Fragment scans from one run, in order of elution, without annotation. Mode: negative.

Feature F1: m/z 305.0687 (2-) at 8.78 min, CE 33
Major [over 40%]: [128.035; 143.046; 202.079; 272.089; 305.069]
Moderate [10 to 40%]: [74.025; 99.056; 179.047; 203.087; 210.088; 254.078; 338.048]
Minor [up to 10%]: [58.030; 86.025]

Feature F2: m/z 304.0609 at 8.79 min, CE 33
Major [over 40%]: [202.079; 203.087]
Moderate [10 to 40%]: [128.036; 201.071; 304.060]
Minor [up to 10%]: [59.014; 74.025; 75.925; 78.902; 97.041; 143.046; 169.062; 230.151; 272.090]

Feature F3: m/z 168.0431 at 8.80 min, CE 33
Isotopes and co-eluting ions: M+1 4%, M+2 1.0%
Major [over 40%]: [78.959]
Moderate [10 to 40%]: [168.043]

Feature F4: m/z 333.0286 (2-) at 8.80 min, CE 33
Major [over 40%]: [128.035; 202.079; 203.086]
Moderate [10 to 40%]: [201.070; 216.971; 232.952; 304.060; 333.029; 361.996]
Minor [up to 10%]: [100.004; 143.047; 184.933; 264.927; 268.507]

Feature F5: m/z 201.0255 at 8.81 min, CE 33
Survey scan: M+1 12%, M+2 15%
Major [over 40%]: [59.014; 201.026]
Minor [up to 10%]: [157.036; 159.016]

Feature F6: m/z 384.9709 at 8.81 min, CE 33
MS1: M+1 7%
Major [over 40%]: [202.079; 203.086]
Moderate [10 to 40%]: [168.989; 201.071]
Minor [up to 10%]: [101.880; 157.878; 303.278; 351.346]

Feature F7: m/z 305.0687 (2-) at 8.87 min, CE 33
Major [over 40%]: [128.035; 143.046; 272.089; 305.069]
Moderate [10 to 40%]: [74.025; 99.056; 141.017; 179.046; 202.079; 203.087; 210.088; 254.078; 338.049]
Minor [up to 10%]: [59.014]

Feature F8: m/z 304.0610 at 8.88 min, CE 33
Major [over 40%]: [202.079; 203.087]
Moderate [10 to 40%]: [78.959; 304.062]
Minor [up to 10%]: [128.036]

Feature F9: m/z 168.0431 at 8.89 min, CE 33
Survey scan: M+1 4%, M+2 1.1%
Major [over 40%]: [78.959]
Moderate [10 to 40%]: [168.043]

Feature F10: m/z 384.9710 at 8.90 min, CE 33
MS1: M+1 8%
Major [over 40%]: [168.989; 202.078; 203.085]
Moderate [10 to 40%]: [189.795]

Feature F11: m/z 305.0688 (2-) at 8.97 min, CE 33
Major [over 40%]: [128.035; 143.046; 272.089; 305.069]
Moderate [10 to 40%]: [59.014; 74.025; 99.057; 141.017; 179.046; 202.080; 210.089; 254.080; 338.049]
Minor [up to 10%]: [203.087]

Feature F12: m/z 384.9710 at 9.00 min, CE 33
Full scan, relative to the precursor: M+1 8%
Major [over 40%]: [168.989]
Moderate [10 to 40%]: [202.080; 203.087; 226.813]
Minor [up to 10%]: [164.800]

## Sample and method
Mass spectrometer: Thermo Orbitrap Exploris 120
Run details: run type: pooled QC; chromatography: HILIC; ACQUITY UPLC BEH Amide (150 x 2.1 mm, 1.7 μm); material: Colon
Study: The colon tissues from TIGARf/f mice,DSS-induced TIGARf/f mice,TIGARf/fVil1-Cre mice and DSS-induced TIGARf/fVil1-Cre mice
Accession: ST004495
